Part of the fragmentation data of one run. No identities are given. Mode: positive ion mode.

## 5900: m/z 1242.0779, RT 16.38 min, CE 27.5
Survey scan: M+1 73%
713.528:13 661.540:100 603.617:14 603.539:67 554.168:13 510.093:13 461.361:18 390.338:12 138.870:11 97.927:10 91.955:50 91.948:43

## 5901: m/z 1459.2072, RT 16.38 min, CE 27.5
820.665:100 779.688:10 644.101:8 539.078:8 449.141:8 349.804:9 285.784:8 259.738:9 234.259:9 110.904:6

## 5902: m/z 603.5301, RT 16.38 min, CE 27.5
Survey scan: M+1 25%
603.535:100 319.240:11 276.119:12 231.023:13 173.128:11 136.067:12 115.073:10 91.951:40

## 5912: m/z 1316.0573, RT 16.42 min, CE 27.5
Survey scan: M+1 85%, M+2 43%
1020.282:27 677.620:38 676.618:42 603.645:25 511.237:29 405.908:26 249.038:25 197.766:24 91.952:100

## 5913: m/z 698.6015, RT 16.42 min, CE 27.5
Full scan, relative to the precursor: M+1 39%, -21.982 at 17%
557.265:18 425.496:17 396.392:17 390.742:16 168.103:15 91.951:100 60.081:82 60.056:38

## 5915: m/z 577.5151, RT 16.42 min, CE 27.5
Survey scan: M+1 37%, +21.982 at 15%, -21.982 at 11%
577.517:100 332.115:5 308.758:5 168.909:5 148.059:5 91.953:21 60.008:5 59.013:4 58.932:5 52.042:4 51.911:4

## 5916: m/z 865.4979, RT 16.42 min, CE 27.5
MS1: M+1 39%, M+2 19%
779.677:43 411.207:33 193.180:28 181.834:32 91.953:100 90.977:78 63.035:27

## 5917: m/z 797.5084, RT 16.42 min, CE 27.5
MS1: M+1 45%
750.239:36 435.746:30 433.030:27 364.333:30 184.074:71 91.951:100

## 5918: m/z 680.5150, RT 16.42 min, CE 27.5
665.528:46 532.236:48 365.280:37 161.919:35 108.087:39 92.113:36 91.953:100

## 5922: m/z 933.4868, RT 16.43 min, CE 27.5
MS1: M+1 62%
882.979:42 253.059:37 226.952:94 158.965:100 91.955:77 91.949:100 90.977:64 86.925:34

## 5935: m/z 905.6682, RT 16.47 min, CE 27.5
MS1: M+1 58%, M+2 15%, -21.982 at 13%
837.682:24 778.614:66 772.345:13 654.619:100 647.672:12 428.177:12 201.141:11 184.074:76 165.069:11 91.953:40 86.097:16

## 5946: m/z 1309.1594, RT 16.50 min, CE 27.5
670.613:100 661.539:9

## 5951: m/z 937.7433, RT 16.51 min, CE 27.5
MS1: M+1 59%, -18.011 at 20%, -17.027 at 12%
937.749:100 657.507:26 414.345:13 304.889:12 184.074:17 180.007:10 91.951:17 86.085:10

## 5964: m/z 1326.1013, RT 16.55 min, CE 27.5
1021.088:6 687.556:100 661.541:48 521.460:6 465.398:9 461.358:6 439.381:12 436.867:5 405.302:7 383.316:9 335.040:5 309.278:6 192.002:5 118.137:4 116.852:6 91.951:23

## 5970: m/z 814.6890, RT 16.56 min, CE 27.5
185.077:10 184.074:100 91.952:11 86.097:5

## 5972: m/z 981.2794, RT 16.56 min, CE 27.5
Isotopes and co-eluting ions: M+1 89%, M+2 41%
786.130:49 617.423:48 359.032:56 309.279:100 299.065:68 259.892:50 119.148:49 94.076:48 91.953:98 91.948:46 71.083:44

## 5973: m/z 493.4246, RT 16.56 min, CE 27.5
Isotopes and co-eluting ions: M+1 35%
493.421:54 362.004:44 245.976:42 155.142:53 121.101:40 95.086:63 91.950:100 81.997:36 81.070:58 71.086:42 57.070:37 54.016:33

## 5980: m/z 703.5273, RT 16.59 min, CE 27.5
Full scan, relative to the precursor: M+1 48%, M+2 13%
662.545:81 562.741:36 184.074:70 91.949:100

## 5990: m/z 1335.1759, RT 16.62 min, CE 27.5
713.570:11 687.553:16 670.613:100 644.597:24 537.990:6 367.001:6 322.062:6 280.912:7 102.852:6

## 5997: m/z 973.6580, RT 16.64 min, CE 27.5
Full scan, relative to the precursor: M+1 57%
837.679:16 778.613:73 654.619:100 442.347:7 249.990:7 225.195:6 171.180:8 146.982:17 94.916:6 91.952:31 86.097:16 71.010:6

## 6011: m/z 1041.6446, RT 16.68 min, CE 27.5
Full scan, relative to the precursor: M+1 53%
837.684:52 778.611:96 778.475:6 719.960:5 654.617:100 437.674:4 242.151:6 196.227:4 146.982:16 136.976:5 91.954:17 86.097:22

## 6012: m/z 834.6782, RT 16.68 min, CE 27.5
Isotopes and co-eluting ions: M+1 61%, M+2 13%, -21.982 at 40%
834.682:100 343.013:3 184.074:26 181.818:4 120.966:3 91.955:5 91.950:9

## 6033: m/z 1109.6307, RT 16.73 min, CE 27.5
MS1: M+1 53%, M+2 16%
837.683:45 778.612:96 707.208:6 654.617:100 543.098:5 470.345:5 309.280:6 230.859:7 146.983:10 91.952:28 86.097:19

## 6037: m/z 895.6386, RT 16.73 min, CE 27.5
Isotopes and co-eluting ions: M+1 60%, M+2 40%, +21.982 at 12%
837.679:18 778.609:72 778.235:7 729.817:8 708.890:8 654.618:100 490.474:6 472.693:6 366.114:6 311.276:7 187.142:6 184.073:17 146.982:11 91.951:40 86.097:23 72.066:6

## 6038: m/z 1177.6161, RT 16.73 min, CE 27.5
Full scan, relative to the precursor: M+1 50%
837.687:57 778.613:100 654.616:80 481.101:10 415.365:11 398.397:10 204.068:10 91.951:52

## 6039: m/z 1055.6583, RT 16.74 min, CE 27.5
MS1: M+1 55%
837.678:45 778.612:80 654.618:100 385.864:11 251.957:11 91.951:58 86.097:19

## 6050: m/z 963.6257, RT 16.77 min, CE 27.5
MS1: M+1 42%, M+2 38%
882.510:11 843.818:12 778.611:62 663.441:12 654.619:100 654.526:11 626.677:11 591.502:12 431.224:11 354.031:11 341.394:10 250.295:11 184.074:34 158.063:9 106.957:10 91.953:46

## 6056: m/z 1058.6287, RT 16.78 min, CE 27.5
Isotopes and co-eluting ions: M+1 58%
1052.337:18 778.606:57 670.667:20 654.615:74 574.995:20 490.782:17 235.140:16 194.928:19 172.990:16 170.901:15 123.077:15 91.952:100

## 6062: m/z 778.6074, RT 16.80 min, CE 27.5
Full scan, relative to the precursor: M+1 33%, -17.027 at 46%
767.237:12 654.618:100 503.136:13 251.809:12 184.074:26 180.910:11 166.120:12 161.884:11 146.982:25 91.951:50

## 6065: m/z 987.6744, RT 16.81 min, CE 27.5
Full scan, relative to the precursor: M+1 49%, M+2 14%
778.611:57 669.431:9 654.616:100 648.964:9 280.904:8 193.201:7 184.074:16 91.955:14 91.949:38 86.097:13

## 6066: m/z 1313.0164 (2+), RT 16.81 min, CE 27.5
2560.642:13 2393.407:10 1895.470:11 1050.817:9 838.686:27 837.685:100 833.382:9 779.612:25 778.610:96 655.621:29 654.620:79 501.759:7 369.463:9 363.325:8 289.977:6 263.123:7

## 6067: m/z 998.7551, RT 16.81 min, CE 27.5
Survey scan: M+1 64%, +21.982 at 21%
535.413:24 420.324:41 361.275:100 326.271:24 313.825:23 277.707:20 219.175:59 130.051:19 129.881:18 129.100:16 91.954:62 91.947:41 85.883:18 81.070:25

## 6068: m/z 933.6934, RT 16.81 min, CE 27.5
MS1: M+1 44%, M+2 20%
613.367:34 607.089:29 373.398:29 251.091:27 206.113:31 183.891:31 155.899:28 91.952:100

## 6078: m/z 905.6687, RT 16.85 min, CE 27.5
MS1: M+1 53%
837.685:17 778.611:70 654.618:100 184.074:9 146.982:17 91.951:7 86.097:23

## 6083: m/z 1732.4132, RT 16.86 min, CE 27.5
1579.888:14 1279.481:16 996.896:13 877.797:12 835.686:13 779.618:28 778.610:60 655.625:38 654.617:100 532.465:11 481.709:11 266.477:10

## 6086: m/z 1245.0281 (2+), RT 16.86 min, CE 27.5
1662.297:12 1234.696:11 874.721:12 838.691:24 837.688:80 779.604:18 778.610:100 678.411:9 655.624:17 654.620:65 507.234:9 502.976:9 442.009:10 409.673:9 271.301:7 214.473:7 174.490:6

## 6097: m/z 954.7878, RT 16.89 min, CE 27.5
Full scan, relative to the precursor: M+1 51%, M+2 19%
178.461:25 91.951:100 79.395:27 66.523:24

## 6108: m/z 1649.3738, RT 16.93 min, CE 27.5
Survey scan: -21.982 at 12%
893.173:16 838.676:14 837.690:36 836.694:29 779.620:38 778.611:76 757.374:14 655.619:73 654.614:100 448.520:13 254.505:13 236.503:9 225.071:10 208.255:11 187.368:11 146.982:11 122.368:7 120.637:7

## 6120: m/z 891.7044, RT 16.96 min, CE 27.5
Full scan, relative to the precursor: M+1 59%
891.709:100 611.463:13 609.450:14 492.066:7 427.890:8 420.959:9 316.739:7 293.207:7 291.195:10 184.073:11 111.091:8 91.953:16 91.948:13

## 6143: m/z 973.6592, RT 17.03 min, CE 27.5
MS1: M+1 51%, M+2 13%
892.943:12 837.677:15 778.608:73 654.618:100 395.825:11 215.179:12 182.205:12 146.982:20 98.038:14 91.949:33 86.097:17

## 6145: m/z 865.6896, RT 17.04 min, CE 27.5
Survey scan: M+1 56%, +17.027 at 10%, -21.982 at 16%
865.686:100 585.450:25 451.116:22 184.076:24 123.056:21 91.950:50 71.038:17

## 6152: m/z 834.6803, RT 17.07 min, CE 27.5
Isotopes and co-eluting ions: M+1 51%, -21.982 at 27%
834.682:100 829.848:1 371.062:1 308.128:1 184.075:3 91.953:3 88.911:1 71.983:1

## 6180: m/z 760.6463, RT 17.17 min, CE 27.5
463.377:12 184.074:100 91.950:10 57.070:5

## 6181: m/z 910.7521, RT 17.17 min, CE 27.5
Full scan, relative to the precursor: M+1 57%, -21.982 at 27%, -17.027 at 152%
719.698:35 497.211:38 349.920:35 249.748:37 127.996:34 114.150:35 105.945:35 91.954:100 91.948:56 81.070:37

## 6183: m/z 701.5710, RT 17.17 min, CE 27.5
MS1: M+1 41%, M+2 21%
701.563:93 355.882:26 333.204:100 222.769:26 210.208:26 148.093:21 131.850:23 91.951:84

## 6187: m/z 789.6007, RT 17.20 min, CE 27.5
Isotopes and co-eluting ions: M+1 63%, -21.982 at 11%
789.605:40 660.464:10 589.424:13 567.443:9 461.360:7 439.379:17 351.232:8 185.077:13 184.074:100 183.175:8 114.955:6 95.086:8 91.951:24

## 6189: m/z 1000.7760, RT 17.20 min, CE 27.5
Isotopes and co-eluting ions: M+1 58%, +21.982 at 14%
667.028:38 641.585:95 588.051:38 530.098:36 466.520:40 438.868:37 382.464:32 271.208:37 245.305:33 184.073:40 100.112:29 91.951:100 91.071:31 85.899:26 85.101:63 71.086:56

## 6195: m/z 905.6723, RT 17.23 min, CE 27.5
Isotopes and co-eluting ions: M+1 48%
778.607:48 677.107:10 654.618:100 602.070:10 483.413:12 390.194:10 245.826:10 184.075:10 146.982:11 140.011:10 98.892:10 91.950:41 86.097:19 75.030:9

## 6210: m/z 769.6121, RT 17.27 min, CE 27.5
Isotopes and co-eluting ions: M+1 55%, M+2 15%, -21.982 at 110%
769.612:100 490.997:2 388.151:2 373.050:2 232.980:2 91.954:4 91.948:4 86.963:2 77.967:2

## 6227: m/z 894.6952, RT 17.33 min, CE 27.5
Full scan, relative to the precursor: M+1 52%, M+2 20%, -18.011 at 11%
614.485:4 184.074:100 91.953:11 86.097:6

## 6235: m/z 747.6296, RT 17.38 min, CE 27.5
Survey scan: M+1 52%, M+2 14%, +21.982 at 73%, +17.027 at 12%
712.356:31 463.760:35 248.779:30 233.118:100 197.906:25 184.075:31 131.036:25 91.954:43 91.949:48 90.902:23 62.919:20 54.076:21

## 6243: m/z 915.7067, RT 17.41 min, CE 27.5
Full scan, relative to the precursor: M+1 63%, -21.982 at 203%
915.703:100 635.466:28 513.940:13 317.210:47 138.936:11 91.953:37 66.891:9

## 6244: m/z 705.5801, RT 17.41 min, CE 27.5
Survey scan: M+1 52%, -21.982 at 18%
705.581:100 639.076:12 239.604:13 177.578:12 102.712:11 91.950:54 80.768:12 77.207:13 64.314:14 62.419:13 58.800:12 56.113:11

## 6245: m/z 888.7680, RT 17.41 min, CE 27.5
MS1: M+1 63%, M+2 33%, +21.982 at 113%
735.101:32 641.272:27 599.506:34 542.034:29 241.788:27 91.954:100 79.909:22 75.027:25

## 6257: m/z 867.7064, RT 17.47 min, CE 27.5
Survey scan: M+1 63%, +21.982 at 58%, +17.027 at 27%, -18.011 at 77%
867.711:100 611.469:25 253.109:21 210.758:20 184.074:98 160.027:19 127.978:18 91.952:64

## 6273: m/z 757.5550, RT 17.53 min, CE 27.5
714.524:7 689.572:100 489.391:21 467.412:34 461.361:14 449.118:7 439.379:16 319.675:6 184.074:8 155.951:6 91.952:22 90.977:14 59.900:5

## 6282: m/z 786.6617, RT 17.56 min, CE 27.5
489.396:5 395.353:5 339.292:6 184.074:100 91.950:5 81.070:5

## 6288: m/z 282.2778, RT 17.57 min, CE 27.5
282.280:100 91.952:3 73.081:2

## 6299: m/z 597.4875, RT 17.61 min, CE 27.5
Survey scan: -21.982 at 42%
597.485:90 133.101:50 106.060:49 95.086:76 91.954:79 91.949:94 81.070:100 67.055:58 63.898:34

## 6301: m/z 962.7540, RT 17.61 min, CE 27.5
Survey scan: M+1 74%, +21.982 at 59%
282.280:100 226.952:12 158.964:11 91.954:12 90.977:10

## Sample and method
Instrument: Thermo Q Exactive Orbitrap
Study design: Mice on different diets (control, high-fat diet, linoleic acid-enriched diet) were treated with dimethyl fumarate or vehicle in an EAE model of multiple sclerosis. Plasma lipidomics tests how diet changes the response to dimethyl fumarate.
Run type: pooled QC
This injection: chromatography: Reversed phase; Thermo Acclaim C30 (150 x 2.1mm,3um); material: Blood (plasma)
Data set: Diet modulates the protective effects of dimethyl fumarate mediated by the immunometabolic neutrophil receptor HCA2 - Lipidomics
